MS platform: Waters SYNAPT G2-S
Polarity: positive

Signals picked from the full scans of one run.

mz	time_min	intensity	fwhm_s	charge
693.441	8.18	5.0e2	6	1
468.353	8.18	4.9e2	5	-
715.485	8.18	4.1e2	9	-
473.308	8.20	7.4e3	5	1
518.321	8.20	5.7e3	5	-
227.201	8.20	5.4e3	8	1
601.434	8.20	3.6e3	10	1
489.283	8.20	3.4e3	4	1
583.405	8.20	3.0e3	7	1
627.430	8.20	1.3e3	7	1
709.412	8.20	1.2e3	8	1
149.023	8.20	9.8e2	3	-
532.382	8.20	9.6e2	4	-
513.380	8.20	8.5e2	14	1
361.236	8.20	7.8e2	3	-
753.439	8.20	5.4e2	7	1
797.467	8.20	3.9e2	5	-
539.378	8.22	6.6e3	7	1
533.308	8.22	5.9e3	4	1
512.379	8.22	4.1e3	8	1
605.386	8.22	2.3e3	6	1
621.361	8.22	2.3e3	6	1
283.264	8.22	2.2e3	5	-
277.215	8.22	1.9e3	4	-
665.387	8.22	1.5e3	7	1
649.413	8.22	1.3e3	6	1
962.419	8.22	8.0e2	5	-
317.210	8.22	8.0e2	6	-
978.385	8.22	7.6e2	3	-
345.263	8.22	5.7e2	7	-
389.289	8.22	4.5e2	5	-
760.466	8.22	4.1e2	7	-
561.360	8.23	6.7e3	5	1
577.335	8.23	4.8e3	6	1
286.311	8.23	2.7e3	7	1
320.256	8.27	1.1e3	10	-
255.232	8.27	5.3e2	11	-
270.317	8.27	4.3e2	6	-
301.141	8.29	7.4e3	4	1
400.343	8.29	1.8e3	4	-
544.453	8.29	5.6e2	10	-
273.186	8.29	3.8e2	3	-
372.347	8.30	6.5e3	4	-
263.237	8.30	4.7e2	8	1
320.257	8.32	1.8e3	5	-
544.336	8.32	1.7e3	5	-
328.321	8.32	3.7e2	7	-
304.299	8.34	1.2e3	6	-
428.372	8.34	1.2e3	8	-
796.411	8.34	6.4e2	28	-
457.363	8.34	6.3e2	6	-
377.171	8.34	4.2e2	9	-
561.283	8.34	3.7e2	13	-
279.232	8.37	1.5e3	6	-
504.342	8.37	1.3e3	4	-
579.292	8.37	1.1e3	16	1
355.285	8.37	8.0e2	14	-
619.284	8.37	4.9e2	12	-
776.542	8.37	4.8e2	6	-
378.261	8.38	1.0e3	6	-
337.274	8.38	8.2e2	19	-
349.234	8.38	3.6e2	9	-
565.386	8.40	2.6e3	9	1
549.412	8.40	2.6e3	7	1
702.499	8.40	1.3e3	3	-
319.225	8.40	7.7e2	8	-
311.126	8.40	5.1e2	12	-
139.988	8.40	4.5e2	64	-
383.315	8.40	3.9e2	11	1
614.446	8.42	2.6e3	3	-
416.374	8.42	1.8e3	5	-
544.457	8.42	7.9e2	31	-
810.425	8.42	5.0e2	48	1
570.421	8.43	3.7e3	4	-
485.394	8.43	4.4e2	5	-
628.427	8.43	4.2e2	5	-
227.201	8.45	5.8e3	4	1
358.368	8.45	3.5e3	3	-
526.394	8.45	2.8e3	3	-
810.556	8.45	1.0e3	4	-
509.370	8.45	5.6e2	3	-
377.290	8.45	5.6e2	3	-
854.584	8.45	4.9e2	3	-
327.078	8.45	3.8e2	13	-
508.376	8.47	3.4e3	4	-
283.224	8.47	2.8e3	4	-
228.232	8.47	2.3e3	4	-
766.530	8.47	9.6e2	5	1
399.273	8.47	8.7e2	6	-
792.588	8.47	7.0e2	11	-
613.056	8.49	2.7e3	4	-
678.478	8.49	2.5e3	5	1
575.100	8.49	2.3e3	3	-
722.503	8.49	1.9e3	6	1
369.384	8.49	1.3e3	3	-
327.252	8.49	8.7e2	7	-
314.341	8.49	7.1e2	3	-
730.494	8.49	6.3e2	5	-
634.452	8.50	3.9e3	4	1
686.468	8.50	7.4e2	4	-
722.512	8.50	5.0e2	6	-
590.427	8.52	4.5e3	4	1
313.214	8.52	2.4e3	4	-
329.187	8.52	7.3e2	4	-
291.229	8.52	6.5e2	6	-
529.375	8.52	5.5e2	4	-
776.541	8.52	5.2e2	5	-
642.437	8.52	5.1e2	5	-
269.247	8.52	4.2e2	5	-
255.211	8.52	3.9e2	8	-
449.266	8.52	3.5e2	10	-
502.373	8.54	4.0e3	4	1
546.400	8.54	4.0e3	5	1
331.225	8.54	3.2e3	5	1
458.347	8.54	1.8e3	6	-
375.249	8.54	1.5e3	6	1
485.348	8.54	1.4e3	4	-
397.295	8.54	1.2e3	3	-
441.321	8.54	1.2e3	5	-
347.198	8.54	7.0e2	5	-
479.275	8.54	4.5e2	5	-
227.127	8.54	4.4e2	4	-
297.145	8.54	3.8e2	21	-
463.299	8.54	3.7e2	8	-
375.251	8.55	1.4e3	9	1
271.153	8.55	7.4e2	4	-
391.223	8.55	7.1e2	4	-
414.322	8.55	4.1e2	5	-
473.312	8.55	3.6e2	18	-
566.382	8.57	3.7e3	7	1
646.461	8.57	3.6e2	7	-
350.266	8.59	1.7e3	10	-
268.300	8.59	1.7e3	7	-
282.279	8.59	9.8e2	7	-
372.347	8.59	5.3e2	5	-
254.248	8.59	4.7e2	9	-
321.240	8.59	4.0e2	16	-
309.204	8.61	1.2e3	5	-
551.393	8.61	8.7e2	8	-
363.251	8.63	1.7e3	7	1
311.295	8.63	1.7e3	7	-
379.225	8.63	1.1e3	7	1
551.343	8.63	6.7e2	6	-
305.245	8.65	7.7e2	20	-
550.417	8.65	4.1e2	6	-
601.440	8.65	3.5e2	9	-
297.240	8.67	2.7e3	5	-
369.347	8.67	1.0e3	5	-
592.396	8.67	4.3e2	4	-
776.573	8.69	1.7e3	4	-
820.611	8.69	6.4e2	8	-
400.378	8.70	3.9e3	4	1
732.547	8.70	3.4e3	6	-
428.372	8.70	1.1e3	5	-
688.521	8.72	4.0e3	4	-
558.404	8.72	4.3e2	18	-
810.431	8.72	3.8e2	18	-
644.492	8.74	3.8e3	3	1
415.188	8.74	3.9e2	12	-
514.375	8.74	3.6e2	21	-
268.264	8.74	3.5e2	28	-
672.525	8.75	1.6e3	4	-
737.261	8.75	1.2e3	7	-
662.449	8.75	4.0e2	5	-
524.371	8.77	6.8e3	3	-
451.363	8.77	6.7e3	3	-
618.419	8.77	4.8e2	5	-
409.292	8.77	4.1e2	16	-
297.240	8.79	7.1e3	3	-
341.267	8.79	6.2e3	4	-
424.363	8.79	5.9e3	4	-
357.241	8.79	3.3e3	8	-
151.096	8.79	3.0e3	3	-
385.292	8.79	2.3e3	3	-
133.086	8.79	2.0e3	4	-
195.123	8.79	1.8e3	4	-
401.266	8.79	1.7e3	5	-
445.237	8.79	8.6e2	3	-
239.148	8.79	7.4e2	6	-
908.709	8.79	6.7e2	4	-
177.112	8.79	5.3e2	8	-
716.332	8.79	4.5e2	4	-
383.362	8.81	1.1e3	4	-
444.404	8.81	8.2e2	3	-
669.507	8.81	6.3e2	6	-
533.311	8.81	4.3e2	27	-
776.552	8.81	4.2e2	14	-
732.505	8.82	7.0e2	18	1
374.304	8.82	5.4e2	7	-
703.538	8.82	5.3e2	5	-
670.507	8.82	4.8e2	4	-
527.442	8.82	3.8e2	9	-
555.290	8.84	5.0e2	31	-
533.317	8.84	3.7e2	9	-
367.245	8.86	1.5e3	4	-
842.579	8.86	6.4e2	8	-
702.544	8.86	4.0e2	10	-
798.557	8.87	9.8e2	5	1
746.560	8.87	7.9e2	10	-
415.152	8.87	4.3e2	18	-
